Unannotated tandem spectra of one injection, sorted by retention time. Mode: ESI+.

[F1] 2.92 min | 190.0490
m/e                Relative intensity
=====================================
172.0397           999
190.0500           552
125.9888           436
180.0511           342
178.0650           300
150.1342           289
174.0729           268
169.0349           263
188.0345           247
167.0626           242
167.9712           242
122.0596           216
149.9612           200
120.0813           195

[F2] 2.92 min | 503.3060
m/e                Relative intensity
=====================================
133.0843           999
503.3063           862
470.2565           477
121.0312           431
425.8020           411
299.2113           398
113.0158           392
499.8952           379
501.1500           372
362.0857           366
290.0894           353
432.1043           346
132.0770           340
302.1116           340

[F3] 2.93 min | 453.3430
m/e                Relative intensity
=====================================
453.3438           999
435.3364           306
209.1680           267
451.2479           262
340.2670           162
151.0374           144
166.9751           144
315.1788           137
322.2541           137
226.1868           132
174.8662           128
223.0908           125
222.1057           123
230.1868           123

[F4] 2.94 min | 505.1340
m/e                Relative intensity
=====================================
505.1326           999
271.1479           215
503.5247           215
153.0309           200
403.1292           200
484.5442           181
203.1039           172
140.0757           169
348.0994           169
86.0968            165
181.0452           165
307.0508           162
482.5717           162
488.0925           159

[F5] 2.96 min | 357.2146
m/e                Relative intensity
=====================================
250.1555           999
357.2124           634
216.1203           453
143.0930           382
327.0871           225
253.1116           211
336.0855           198
355.2379           188
296.2050           174
86.0931            171
116.0702           171
158.1337           171
181.0478           168
339.6756           164

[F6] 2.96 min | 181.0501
m/e                Relative intensity
=====================================
181.0495           999
153.0481           291
141.9606           225
153.0653           192
164.0658           160
93.0316            156
159.9674           156
159.0579           139
165.0838           139
97.9799            106
122.0375           74

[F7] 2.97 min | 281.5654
m/e                Relative intensity
=====================================
181.0519           999
270.0760           415
170.0189           377
261.0486           364
181.0704           333
205.1954           333
237.0285           333
222.1530           320
243.1154           314
268.0834           314
279.0598           308
116.0766           295
245.1183           295
239.1468           289

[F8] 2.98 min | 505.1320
m/e                Relative intensity
=====================================
505.1317           999
502.8835           114
365.0817           110
433.7431           100
398.8997           98
255.1568           95
298.0119           95
297.1473           93
418.1620           90
503.1085           90
278.1786           89
247.0261           87
503.2359           87
96.0542            85

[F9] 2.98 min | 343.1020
m/e                Relative intensity
=====================================
181.0501           999
130.1230           208
182.0569           203
115.0419           171
145.1320           164
123.1184           162
178.1321           157
262.0652           152
296.1813           152
110.0730           147
201.0514           147
229.0597           145
185.1818           140
109.0363           137

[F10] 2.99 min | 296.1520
m/e                Relative intensity
=====================================
279.1315           999
232.1131           792
237.1101           780
120.0769           643
193.1304           643
182.0636           631
139.0490           609
149.0809           609
163.0383           609
186.0652           597
201.1219           597
257.2484           585
143.1002           574
258.0848           574

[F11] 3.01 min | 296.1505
m/e                Relative intensity
=====================================
182.0585           999
221.1492           940
250.8385           940
237.1456           882
157.9436           852
161.0406           852
185.1140           852
223.8225           823
163.0513           808
101.0291           779
102.0652           779
102.0914           749
136.9880           749
183.1008           749

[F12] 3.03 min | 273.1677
m/e                Relative intensity
=====================================
273.1663           999
233.0500           221
271.2165           185
196.1157           175
258.1836           175
181.0477           165
231.0081           162
186.0297           159
226.0562           159
232.0219           159
255.0549           159
177.0082           152
189.0475           136
230.0810           130

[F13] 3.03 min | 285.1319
m/e                Relative intensity
=====================================
285.1321           999
181.0558           407
228.1543           264
105.0688           242
210.1162           242
191.0820           229
167.1061           221
180.0696           221
269.1341           221
137.0578           216
256.8240           216
166.0921           208
190.1237           203
255.0517           203

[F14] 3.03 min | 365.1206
m/e                Relative intensity
=====================================
365.1175           999
137.0598           167
167.0683           137
356.6636           125
291.1029           121
338.9391           121
129.0498           117
237.0567           117
303.7209           115
186.1246           113
122.0397           109
162.0674           109
280.0990           109
211.0889           105

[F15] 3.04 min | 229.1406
m/e                Relative intensity
=====================================
229.1393           999
170.1147           326
181.9507           306
168.1370           291
109.0922           286
127.1141           271
186.1458           266
152.1096           256
96.0873            196
184.1357           196
201.0399           196
145.9285           191
146.9610           186
212.1536           186

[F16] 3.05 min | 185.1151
m/e                Relative intensity
=====================================
185.1149           999
145.8974           181
163.1119           178
84.9620            151
167.1114           144
150.1244           138
149.0954           133
167.0086           120
145.0985           104
93.0739            66

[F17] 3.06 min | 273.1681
m/e                Relative intensity
=====================================
273.1660           999
271.2168           196
270.9450           192
111.0831           168
271.1447           165
229.1289           161
149.0104           149
227.1313           141
235.1408           137
158.9527           133
213.1167           133
128.9505           129
260.0600           121
214.1166           110

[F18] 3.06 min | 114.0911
m/e                Relative intensity
=====================================
114.0910           999
86.0593            198
91.0207            171
102.9897           152
97.0999            139
87.0648            123

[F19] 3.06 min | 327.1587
m/e                Relative intensity
=====================================
137.0599           999
114.0903           851
327.1577           749
325.1571           702
325.2024           656
302.1393           554
310.6931           507
286.0656           500
261.8334           476
283.1245           476
177.1116           460
190.1267           445
163.0774           429
236.0964           421

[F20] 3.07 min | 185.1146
m/e                Relative intensity
=====================================
185.1147           999
131.0618           197
132.0221           173
147.9876           167
114.9523           152
156.1342           152
145.1057           146
175.0819           143
143.9985           134
168.1387           134
141.9509           122
99.0597            119
133.1259           119
161.0760           119

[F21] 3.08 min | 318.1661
m/e                Relative intensity
=====================================
318.1638           999
221.1345           528
98.9746            317
315.0941           298
284.1714           288
177.1248           269
253.0864           269
270.1075           264
280.1891           264
291.1370           264
167.0419           259
245.0575           259
293.0848           245
127.1097           240

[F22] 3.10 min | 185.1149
m/e                Relative intensity
=====================================
185.1179           999
182.0285           194
94.0723            186
166.9519           186
117.9807           182
117.9548           178
163.1727           174
168.1361           163
115.9566           159
145.1057           159
167.1087           159
161.0204           143
162.0011           139
158.9625           115

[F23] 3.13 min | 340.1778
m/e                Relative intensity
=====================================
340.1781           999
133.0830           130
281.0150           117
209.1227           112
125.0550           102
89.0609            101
119.0937           99
126.0958           99
193.1191           99
199.1268           99
206.0537           99
141.0943           97
175.0686           97
221.1373           93

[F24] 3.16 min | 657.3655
m/e                Relative intensity
=====================================
657.3625           999
629.3161           158
311.1371           124
412.6809           121
492.1121           121
522.6850           117
187.1463           115
422.1813           113
540.6707           113
277.0615           104
317.0138           104
177.0161           102
265.1131           102
195.0976           100

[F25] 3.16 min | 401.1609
m/e                Relative intensity
=====================================
272.1461           999
330.1108           611
360.2068           575
167.0707           532
245.0695           496
394.2060           481
280.1522           431
268.0454           417
281.0772           417
129.0995           410
147.0430           402
309.0158           402
212.0840           388
267.0239           381

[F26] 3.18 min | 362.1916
m/e                Relative intensity
=====================================
362.1909           999
229.0895           97
360.6864           95
263.0930           92
271.1149           88
290.0925           88
351.2007           85
155.0623           83
190.0359           83
204.2419           83
317.1271           83
231.1290           80
159.0101           79
315.8675           79

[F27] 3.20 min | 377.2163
m/e                Relative intensity
=====================================
171.1002           999
189.1123           751
172.1068           301
248.1417           300
125.0947           201
321.1740           174
265.1357           148
361.2493           142
190.1412           129
127.9383           125
195.0864           117
285.1510           115
187.0292           107
190.0880           105

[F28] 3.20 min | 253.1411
m/e                Relative intensity
=====================================
253.1403           999
123.0833           528
244.1085           394
211.0956           366
153.0923           359
218.0838           345
88.0305            338
137.1369           317
179.0648           310
112.0114           302
191.1479           302
231.1048           295
149.0733           289
214.0921           246

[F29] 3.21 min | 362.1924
m/e                Relative intensity
=====================================
362.1893           999
294.1852           313
356.2016           286
111.0725           199
109.1067           190
263.0800           190
89.0586            180
134.0890           180
206.0879           175
115.0972           169
146.1038           169
133.0861           165
143.0881           156
217.1028           156

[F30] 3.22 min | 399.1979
m/e                Relative intensity
=====================================
211.0952           999
397.1835           206
179.0728           204
212.0959           192
213.0978           174
399.1951           144
214.1164           136
307.1586           128
94.0183            122
274.1888           114
349.0645           114
227.1820           110
325.1606           110
217.0891           108

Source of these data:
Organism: Homo sapiens
Mass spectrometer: maXis
Run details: material: hand skin swab; method: C18 reverse phase, ESI positive, maXis; extract: ethanol-water (1:1); clinical group: healthy
Title: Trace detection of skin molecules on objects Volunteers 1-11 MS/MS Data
